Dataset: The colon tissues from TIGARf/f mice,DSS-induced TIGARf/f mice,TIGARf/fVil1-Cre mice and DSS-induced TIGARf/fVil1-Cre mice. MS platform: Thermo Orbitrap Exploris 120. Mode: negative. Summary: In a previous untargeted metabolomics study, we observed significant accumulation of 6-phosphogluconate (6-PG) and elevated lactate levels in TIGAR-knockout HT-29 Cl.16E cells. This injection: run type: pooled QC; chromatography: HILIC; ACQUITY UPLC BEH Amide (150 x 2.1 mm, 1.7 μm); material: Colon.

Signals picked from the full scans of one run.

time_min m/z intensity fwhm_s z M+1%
8.80 876.1278 6.3e4 4 1 29
8.80 796.1272 6.2e4 5 1 36
8.80 666.0988 6.2e4 4 - -
8.80 818.1094 5.8e4 5 1 35
8.80 643.0889 4.9e4 279 - -
8.80 769.0526 4.5e4 5 1 39
8.80 663.0909 4.5e4 3 2 45
8.80 778.0397 3.9e4 8 - -
8.80 756.0537 3.9e4 6 1 26
8.80 840.0909 3.9e4 6 - -
8.80 685.0756 3.9e4 3 1 53
8.80 554.1228 3.8e4 5 1 38
8.80 543.1584 3.7e4 3 - -
8.80 832.1649 3.7e4 5 1 40
8.80 991.1497 3.5e4 3 2 67
8.80 426.0212 3.5e4 23 - -
8.80 709.0380 3.3e4 4 1 34
8.80 518.1015 3.2e4 4 - -
8.80 661.0848 3.0e4 4 2 49
8.80 898.1111 3.0e4 6 - -
8.80 515.1013 2.9e4 4 - -
8.80 923.1517 2.6e4 5 - -
8.80 853.0505 2.6e4 4 - -
8.80 521.1015 2.5e4 10 1 33
8.80 983.1654 2.5e4 2 1 65
8.80 425.0803 2.3e4 5 - -
8.80 850.1281 2.2e4 4 1 70
8.80 980.6600 2.2e4 3 - -
8.80 422.0867 2.2e4 4 - -
8.80 709.1163 2.1e4 4 - -
8.80 609.1292 2.1e4 3 - -
8.80 936.1495 2.1e4 5 - -
8.80 745.1008 2.0e4 3 - -
8.80 655.6083 2.0e4 3 - -
8.80 672.5771 2.0e4 3 - -
8.80 1013.1321 2.0e4 3 - -
8.80 872.1105 2.0e4 4 - -
8.80 650.5960 2.0e4 4 - -
8.81 797.0490 7.3e4 7 1 23
8.81 762.0664 6.6e4 7 1 30
8.81 425.1226 6.3e4 9 1 30
8.81 841.0948 6.1e4 7 1 32
8.81 674.0854 6.1e4 4 2 41
8.81 469.1601 5.5e4 6 1 20
8.81 731.1031 5.3e4 5 1 29
8.81 740.0859 5.0e4 6 1 26
8.81 791.0383 4.5e4 7 1 35
8.81 857.0684 4.5e4 7 1 38
8.81 961.1814 3.8e4 2 1 51
8.81 813.0212 3.4e4 8 1 36
8.81 581.1338 3.3e4 10 - -
8.81 835.0800 3.2e4 6 1 63
8.81 734.0655 3.0e4 4 - -
8.81 834.0801 3.0e4 6 - -
8.81 781.0752 2.7e4 5 - -
8.81 774.1445 2.5e4 5 - -
8.81 482.1017 2.4e4 4 - -
8.81 662.0841 2.3e4 4 - -
8.81 683.0674 2.2e4 4 2 48
8.81 677.5907 2.2e4 4 - -
8.81 567.1971 2.2e4 7 - -
8.81 737.1007 2.1e4 5 - -
8.81 666.6002 2.1e4 4 2 101
8.81 844.1612 2.0e4 4 - -
8.82 759.0926 1.1e5 7 1 30
8.82 699.0713 4.7e4 6 1 39
8.82 687.0522 2.4e4 5 - -
8.82 873.0409 2.1e4 5 1 63
8.82 498.3544 4.4e4 25 1 30
8.82 735.0473 2.4e4 8 - -
8.82 980.1131 2.2e4 8 - -
8.83 715.0471 3.3e4 7 - -
8.83 945.1330 2.2e4 6 - -
8.86 497.0644 3.2e4 8 - -
8.93 767.2456 3.1e4 4 1 31
8.93 868.2930 2.7e4 4 1 43
8.94 548.1723 2.0e4 4 2 43
8.95 557.1778 5.5e4 4 2 47
9.08 509.1219 2.4e4 3 2 42
9.32 1030.3466 2.6e4 5 1 45
9.33 929.2987 6.4e4 5 1 41
9.52 1024.8389 7.6e4 3 2 84
9.58 545.1720 2.7e4 4 2 46
10.04 463.0116 4.2e4 157 - -
10.21 447.0342 2.2e4 148 - -
10.22 545.0149 2.4e4 149 1 19
10.41 672.9719 2.0e4 158 - -
10.64 446.9643 2.3e4 135 - -
11.02 469.1604 2.1e4 28 - -
11.40 551.0321 2.3e4 156 - -
11.45 603.3693 2.1e4 3 1 44
11.52 469.0288 3.2e4 161 - -
11.58 441.3006 7.3e4 5 1 31
11.59 425.3056 3.5e4 7 1 32
11.61 483.3112 2.9e4 3 1 34
11.63 465.3067 4.8e4 5 1 32
11.64 656.9965 3.1e4 122 - -
11.64 522.9514 2.2e4 45 1 21
11.65 426.9609 2.7e4 30 - -
11.65 614.9854 2.8e4 25 - -
11.65 509.0213 2.6e4 117 1 18
11.65 440.9477 2.0e4 134 - -
11.65 630.9597 2.0e4 28 - -
11.66 410.9868 1.1e5 30 - -
11.66 407.2952 7.1e4 4 1 36
11.66 574.9935 5.2e4 35 1 19
11.66 413.9614 3.2e4 29 - -
11.66 532.9826 2.9e4 24 1 15
11.66 508.9642 2.6e4 27 1 15
11.66 577.9682 2.3e4 26 1 17
11.66 548.9566 2.2e4 25 1 25
11.66 492.9902 5.0e4 31 1 15
11.66 427.0180 3.2e4 38 1 19
11.66 590.9675 3.1e4 148 1 20
11.68 450.9794 2.8e4 27 1 12
11.69 495.9646 2.3e4 26 - -
11.78 555.3843 4.2e4 7 1 40
11.78 505.3745 3.5e4 5 1 37
11.84 595.5420 4.7e4 4 1 40
11.85 598.5165 6.0e4 4 1 40
11.91 626.5477 6.9e4 4 1 39
11.91 623.5732 5.1e4 4 1 44
11.98 627.5208 3.7e4 4 1 38
11.98 654.5789 2.1e4 4 1 44
11.99 653.5364 2.1e4 4 1 41
12.05 655.5518 1.4e5 4 1 42
12.13 683.5829 9.3e4 5 1 47
12.26 793.5681 2.1e4 9 - -
12.28 856.5621 6.7e4 10 - -
12.28 855.5910 2.0e4 9 - -
12.28 704.5680 2.3e4 8 - -
12.29 853.5890 4.4e4 10 - -
12.30 392.9760 8.0e4 52 1 12
12.31 854.5900 3.9e4 10 - -
12.31 701.5937 3.1e4 9 1 55
12.31 857.5654 4.4e4 9 1 58
12.32 772.7490 2.0e4 14 - -
12.33 478.9741 8.9e4 73 - -
12.34 604.7909 2.0e4 19 - -
12.34 533.7894 2.6e4 22 - -
12.34 434.8345 2.0e4 21 - -
12.35 618.7674 3.4e4 23 - -
12.35 602.7936 2.9e4 19 - -
12.37 822.6128 5.3e4 12 1 61
12.37 703.7447 3.2e4 20 - -
12.37 687.7712 2.4e4 23 - -
12.37 705.7423 2.3e4 21 - -
12.37 428.9773 2.2e4 72 - -
12.37 699.4899 2.0e4 18 1 54
12.38 562.8060 3.2e4 22 - -
12.38 461.8536 2.8e4 22 - -
12.38 475.8310 4.5e4 23 - -
12.38 819.6364 3.2e4 10 - -
12.39 483.3113 3.0e4 31 - -
12.39 790.7203 2.0e4 18 - -
12.40 546.8319 2.8e4 20 - -
12.40 620.7645 2.3e4 22 - -
12.40 442.3059 2.0e4 23 - -
12.40 730.7635 6.7e4 20 - -
12.40 519.8121 2.0e4 24 - -
12.41 560.8088 7.0e4 21 - -
12.41 746.7375 4.1e4 19 - -
12.41 432.8381 2.9e4 21 - -
12.41 732.7621 2.8e4 20 - -
12.41 719.7188 2.2e4 18 - -
12.41 477.8285 2.1e4 23 - -
12.41 544.8348 7.9e4 21 - -
12.41 390.8531 4.7e4 23 - -
12.41 788.7222 2.5e4 21 - -
12.41 817.7386 2.1e4 18 - -
12.42 576.7826 3.2e4 21 - -
12.42 743.5161 2.2e4 16 - -
12.42 459.8570 8.0e4 22 - -
12.43 645.7862 6.9e4 20 - -
12.43 815.7414 4.4e4 18 - -
12.45 778.5859 1.5e5 13 1 59
12.45 647.7838 3.1e4 21 - -
12.46 714.7899 4.4e4 18 - -
12.46 631.8097 2.3e4 17 - -
12.46 690.7782 2.1e4 15 - -
12.47 1028.6893 2.7e4 12 - -
12.47 916.6915 2.5e4 15 - -
12.47 775.6122 1.1e5 13 1 64
12.47 780.5893 3.7e4 13 - -
12.47 799.7668 3.0e4 19 - -
12.47 874.7072 3.0e4 16 - -
12.47 900.7184 2.9e4 18 - -
12.47 1012.7150 2.9e4 11 - -
12.48 571.8536 2.2e5 18 - -
12.48 417.8720 1.4e5 20 - -
12.48 858.7335 6.8e4 14 - -
12.48 629.8122 6.2e4 20 - -
12.48 826.7859 4.4e4 14 - -
12.48 396.1454 3.7e4 37 - -
12.48 911.7640 2.5e4 15 - -
12.48 482.8764 2.3e4 48 - -
12.48 576.8112 2.1e4 44 - -
12.49 831.7148 3.4e4 17 - -
12.49 541.8159 2.1e4 7 - -
12.50 672.8050 1.6e5 16 - -
